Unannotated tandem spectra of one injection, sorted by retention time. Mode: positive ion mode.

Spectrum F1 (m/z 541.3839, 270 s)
270.189	53
271.192	8
272.204	100
273.204	13

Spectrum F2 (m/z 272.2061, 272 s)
130.069	1
158.062	2
159.071	49
160.072	7
168.084	3
169.087	1
172.078	25
173.081	6
175.065	2
184.078	33
185.084	14
186.093	5
198.095	2
270.188	26
272.204	100

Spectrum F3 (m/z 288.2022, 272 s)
144.046	1
146.063	1
147.068	2
158.062	3
159.070	31
160.073	2
162.056	6
163.060	1
172.076	7
173.083	2
175.064	9
176.068	2
186.090	7
187.093	1
188.070	3
198.091	1
200.104	1
214.127	1
242.157	1
270.187	2
286.183	6
288.199	100

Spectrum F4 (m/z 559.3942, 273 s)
107.970	3
159.062	2
162.051	3
227.103	3
269.215	3
270.186	55
270.697	2
271.189	20
272.201	100
273.201	31
274.214	5
275.225	2
286.214	6
288.197	75
289.198	17
290.199	5
298.216	2
314.206	3
325.100	2
333.382	6
357.161	2
361.197	3
388.253	4
497.210	3
508.675	6

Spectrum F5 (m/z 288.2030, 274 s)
130.066	1
144.046	1
146.061	1
147.068	1
158.061	4
159.070	42
160.072	3
162.056	9
172.077	10
173.083	3
175.065	7
176.069	2
186.092	10
187.094	2
188.072	2
200.108	2
214.123	2
270.186	2
286.186	2
288.200	100

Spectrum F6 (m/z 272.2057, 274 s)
130.066	1
145.059	1
146.058	1
158.059	2
159.069	34
160.075	5
168.082	3
172.076	24
173.083	5
174.086	2
175.065	1
184.078	22
185.083	14
186.085	5
187.093	1
198.095	2
212.105	1
214.117	2
270.187	33
272.203	100

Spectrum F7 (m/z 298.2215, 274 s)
130.064	1
145.055	1
147.062	1
158.061	2
159.070	36
160.074	8
172.077	29
173.083	8
174.086	1
175.062	1
183.071	2
184.078	5
185.082	1
186.094	2
198.091	2
199.093	1
200.110	1
210.093	2
212.108	1
226.119	1
238.111	1
296.203	7
298.219	100

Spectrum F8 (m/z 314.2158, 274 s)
120.047	4
158.062	7
159.069	47
160.074	9
162.053	8
170.059	3
171.070	3
172.077	33
173.073	3
174.058	5
175.064	25
176.074	6
177.071	6
183.069	12
184.074	23
186.090	9
188.070	10
189.072	3
197.075	4
198.096	10
200.106	6
202.088	13
210.098	4
211.096	4
212.113	6
214.119	3
216.100	7
224.109	6
226.000	3
230.119	6
238.117	4
244.126	3
256.172	3
296.203	6
312.195	5
314.211	100

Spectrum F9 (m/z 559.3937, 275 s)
159.070	7
172.076	9
219.011	9
225.052	7
270.188	77
270.896	7
271.038	8
271.187	15
272.199	81
273.206	21
274.189	8
286.192	10
287.169	5
288.197	100
289.200	34
299.228	8
371.165	9

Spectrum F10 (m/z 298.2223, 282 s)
130.068	2
145.052	1
158.059	2
159.068	43
160.076	6
161.070	1
172.076	42
173.082	9
183.068	2
184.075	8
185.083	3
186.093	3
196.076	2
197.079	2
198.091	5
199.101	2
200.103	1
210.092	5
211.101	2
212.110	1
224.108	1
226.123	1
296.202	28
298.219	100

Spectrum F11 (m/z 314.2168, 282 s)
130.064	7
145.053	4
146.059	16
158.061	19
159.070	86
160.075	15
161.072	4
162.059	12
163.066	10
172.075	30
173.084	7
174.054	15
175.063	18
176.068	19
183.067	13
184.075	100
185.082	28
186.079	9
187.097	4
188.071	25
196.075	18
197.075	6
198.093	27
199.098	8
200.107	7
202.086	9
210.086	5
212.109	9
213.115	7
216.100	6
224.106	6
226.124	8
236.110	4
296.200	12
297.209	4
312.205	18

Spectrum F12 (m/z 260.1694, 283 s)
116.044	9
117.055	8
146.059	28
147.068	29
148.068	6
159.070	14
172.076	5
174.063	6
175.064	100
176.067	10
177.078	9
186.056	14
188.070	13
257.315	7
258.146	9

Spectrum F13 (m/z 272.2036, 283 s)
156.077	5
159.070	39
160.075	7
162.050	8
164.101	5
168.083	11
170.058	6
172.079	40
173.014	6
173.089	7
175.061	12
176.071	11
184.076	56
185.080	34
186.093	5
210.094	6
270.187	39
270.318	5
272.202	100

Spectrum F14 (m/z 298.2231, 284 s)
130.066	1
145.053	1
158.061	2
159.069	35
160.074	4
172.077	37
173.083	8
174.085	1
183.068	1
184.076	2
185.083	1
186.092	3
198.093	3
199.098	2
200.107	1
210.092	1
296.203	2
298.219	100

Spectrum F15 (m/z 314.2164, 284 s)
116.052	4
146.059	13
156.083	3
158.059	18
159.069	39
160.077	7
161.078	4
162.053	14
163.057	3
172.076	37
173.079	8
174.055	11
175.066	21
176.073	10
183.068	4
184.076	28
185.084	6
186.085	6
188.071	11
189.071	3
196.075	4
197.087	4
198.093	26
199.105	4
200.097	3
203.090	3
210.093	5
212.109	4
214.123	3
216.102	8
226.116	4
230.123	4
240.137	4
296.202	6
312.205	11
314.213	100

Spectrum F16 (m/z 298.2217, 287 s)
142.065	1
145.051	3
146.063	2
147.062	2
158.063	3
159.069	46
160.075	9
161.078	3
172.077	51
173.083	10
175.064	4
176.072	3
177.045	2
183.068	5
184.077	10
185.085	7
186.090	7
187.090	2
188.072	1
196.080	3
197.087	5
198.090	7
199.104	1
200.102	2
210.092	14
211.099	5
212.109	3
214.093	1
224.110	5
226.131	3
238.195	1
257.173	1
296.200	44
298.217	100

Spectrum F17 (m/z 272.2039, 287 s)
146.050	4
156.077	4
158.058	4
159.070	52
160.060	4
168.099	6
172.072	8
173.096	5
175.062	13
183.066	6
184.077	22
185.086	11
187.107	4
202.088	4
270.188	39
272.200	100

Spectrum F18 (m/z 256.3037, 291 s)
71.090	6
85.102	4
147.070	6
159.071	14
175.062	5
186.063	8
215.049	5
256.303	100

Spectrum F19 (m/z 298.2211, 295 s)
117.059	1
130.060	2
145.052	2
146.067	1
158.061	2
159.069	41
160.076	4
168.077	2
170.079	1
172.078	23
173.082	6
174.081	1
178.063	1
178.167	1
183.071	3
184.078	53
185.085	28
186.090	9
196.072	3
198.088	5
200.098	1
210.094	7
211.099	5
212.108	2
212.812	2
225.145	1
248.850	1
296.204	14
298.219	100

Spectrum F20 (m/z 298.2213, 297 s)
130.069	1
158.063	2
159.070	39
160.074	3
168.083	5
169.089	1
171.066	1
172.078	24
173.084	5
176.072	1
183.071	2
184.077	34
185.084	16
186.091	9
198.091	4
199.104	1
200.103	1
226.115	1
242.152	1
296.199	1
298.219	100

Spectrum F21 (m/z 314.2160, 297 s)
130.067	2
132.051	2
144.040	2
145.054	2
146.062	9
147.068	8
158.061	6
159.068	28
160.075	7
161.057	2
162.058	4
172.077	15
173.082	3
174.059	5
175.064	24
176.066	5
183.067	7
184.074	14
185.087	5
186.083	7
188.072	15
189.079	4
196.072	2
198.094	10
199.092	2
202.085	2
212.112	4
214.111	2
216.136	2
227.122	2
245.115	2
254.163	2
268.172	3
296.199	3
312.235	17
314.214	100

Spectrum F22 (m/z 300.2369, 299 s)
158.062	2
159.069	28
160.075	5
168.082	3
172.077	21
173.081	4
184.077	24
185.084	12
186.090	8
198.090	3
214.124	2
298.220	69
300.234	100

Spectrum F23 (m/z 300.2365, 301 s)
159.069	28
160.076	2
168.082	3
172.076	19
173.080	4
184.077	30
185.085	13
186.090	6
214.118	1
298.218	62
300.234	100

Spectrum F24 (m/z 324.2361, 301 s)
120.047	5
136.998	10
146.040	16
159.078	6
160.074	15
161.086	8
168.078	14
172.076	20
173.081	6
178.030	9
183.075	7
184.071	18
185.012	8
185.081	10
186.089	21
190.031	7
196.089	7
198.097	30
199.091	17
200.109	6
210.086	9
228.103	7
238.127	8
252.087	13
268.165	6
281.297	7
306.256	6
324.232	100

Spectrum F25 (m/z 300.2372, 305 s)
159.069	32
160.075	3
168.082	1
172.078	20
173.082	3
184.077	12
185.085	7
186.090	4
198.095	1
199.096	1
298.218	27
300.234	100

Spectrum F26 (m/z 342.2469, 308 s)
146.058	7
148.084	11
158.057	30
159.069	27
160.068	16
162.059	10
172.082	27
173.085	15
175.057	8
176.062	6
184.074	20
185.021	13
185.085	8
186.066	8
196.077	12
197.072	7
198.090	25
199.100	16
200.102	10
202.088	6
210.079	5
214.103	6
215.085	10
216.096	10
224.106	8
226.105	6
238.127	18
252.148	7
255.153	7
286.171	7
288.191	8
295.180	8
324.234	10
325.226	8
340.227	43
342.245	100

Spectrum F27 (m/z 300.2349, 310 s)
130.060	3
159.068	14
160.068	3
168.078	3
172.076	25
173.081	4
174.069	4
175.058	9
184.073	24
185.089	8
186.093	6
188.059	5
198.096	6
202.097	3
213.118	3
216.096	6
227.074	4
242.157	3
245.102	4
259.170	4
282.945	8
298.030	2
298.220	62
300.232	100

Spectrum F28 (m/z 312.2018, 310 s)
108.050	19
124.957	15
144.039	18
146.063	37
159.073	32
160.080	21
162.059	20
172.076	16
174.064	16
175.065	100
176.065	10
184.060	16
185.090	11
186.054	37
187.063	19
188.069	56
189.079	19
190.075	13
200.108	15
202.093	12
209.089	25
210.104	12
212.097	14
227.103	21
228.103	11
245.110	72
247.107	19
259.150	14
263.110	17
268.200	7
272.188	21
281.125	16
285.072	14
293.191	14

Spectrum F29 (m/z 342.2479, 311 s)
107.084	9
116.051	15
117.076	9
154.069	9
158.067	21
159.070	100
160.069	14
162.062	8
171.066	9
172.080	31
173.083	14
174.055	10
175.065	34
176.065	16
186.094	13
188.074	24
196.080	19
198.095	11
200.072	12
209.080	9
214.077	12
216.115	10
224.106	12
226.121	10
227.132	12
228.151	12
230.120	20
242.157	11
244.140	12
245.132	14
252.138	8
270.141	11
272.167	14
324.238	16
328.245	10
340.226	22

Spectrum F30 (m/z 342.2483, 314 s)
130.074	8
157.011	9
158.059	8
159.069	28
162.067	6
167.954	7
170.092	6
172.077	18
173.090	7
174.056	7
176.069	26
184.077	7
186.098	5
188.068	13
197.090	7
198.103	8
199.110	9
202.116	5
212.105	5
213.006	8
228.103	6
237.105	7
282.185	6
298.233	7
322.359	5
324.233	7
339.262	6
340.243	13
342.245	100

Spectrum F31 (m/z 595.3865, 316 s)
169.080	9
200.118	9
304.197	10
312.209	7
315.156	8
315.937	11
331.180	5
375.202	6
509.251	8
510.273	8
539.241	7
595.383	100

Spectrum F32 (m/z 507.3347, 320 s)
83.044	6
83.085	2
97.067	9
107.088	3
109.102	3
111.120	14
112.055	3
112.122	5
115.081	4
135.116	26
136.134	3
137.124	4
153.128	100
154.132	8
171.137	43
172.140	9
181.182	4
189.149	2
199.163	4
200.085	4
253.120	3
282.720	6
355.008	3
381.189	3
507.330	46

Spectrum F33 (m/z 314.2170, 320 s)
93.065	5
146.062	18
147.069	12
159.057	9
160.071	9
167.010	10
172.083	9
173.087	11
174.054	22
175.063	43
185.084	19
186.060	20
188.069	12
189.075	6
198.094	9
200.086	5
215.086	6
221.092	6
223.096	4
227.093	17
245.097	8
263.121	9
270.193	7
272.206	7
292.155	7
312.228	25
314.216	100

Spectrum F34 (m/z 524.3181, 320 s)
152.145	6
153.129	12
154.133	8
169.046	9
187.058	23
211.129	64
301.146	6
357.189	45
358.198	8
381.256	100
382.073	7
382.266	6
481.068	5
509.327	7

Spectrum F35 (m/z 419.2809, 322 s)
108.089	9
185.021	6
185.906	6
283.257	6
289.004	8
292.177	8
297.284	5
299.986	8
307.021	7
419.280	100

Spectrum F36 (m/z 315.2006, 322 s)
147.069	21
159.066	12
168.086	12
170.103	17
172.076	11
173.076	15
174.057	28
175.061	100
176.067	24
183.066	10
184.077	10
186.057	38
187.055	8
188.070	27
189.075	18
193.031	15
202.085	15
210.095	11
211.112	11
212.160	16
214.087	9
245.102	11
254.146	8
263.115	10
272.188	11
296.211	9
296.343	12
312.226	15
313.246	14

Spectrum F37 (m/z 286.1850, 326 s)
118.065	6
129.059	4
146.066	8
147.065	6
148.069	4
156.086	6
159.062	13
162.045	6
172.077	5
173.073	6
175.063	32
176.063	13
186.054	84
187.073	6
188.073	14
199.109	4
200.082	3
201.082	11
202.089	11
214.091	4
244.176	4
270.173	4
284.182	6
284.331	57
286.183	100

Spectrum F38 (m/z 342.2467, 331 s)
157.075	6
159.070	14
160.085	9
172.077	6
174.047	11
175.062	7
176.070	8
184.077	6
186.046	9
200.064	6
206.993	8
254.167	5
283.300	10
324.228	5
325.238	7
340.248	11
340.371	5
342.243	100

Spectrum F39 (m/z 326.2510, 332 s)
129.058	4
159.068	30
160.076	7
172.087	9
173.089	5
174.080	6
180.051	5
184.076	40
185.084	25
186.088	15
190.030	7
192.057	7
198.095	13
215.123	4
217.081	7
227.087	5
235.097	5
261.072	6
270.193	6
271.116	5
310.296	5
311.150	5
324.226	8
326.249	100

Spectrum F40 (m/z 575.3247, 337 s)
85.031	6
104.993	7
116.994	9
196.125	5
216.134	4
226.950	5
283.274	4
288.192	6
288.917	5
301.147	7
379.174	100
379.990	3
380.182	22
381.174	9
381.301	4
407.199	4
408.211	5
428.233	7
431.285	5
531.791	4
541.033	5
573.315	3

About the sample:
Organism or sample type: Pseudomonas aeruginosa
MS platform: microTOF LC
Run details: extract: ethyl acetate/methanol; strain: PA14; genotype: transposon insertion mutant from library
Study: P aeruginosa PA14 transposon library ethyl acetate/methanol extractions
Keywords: proteomics
Repository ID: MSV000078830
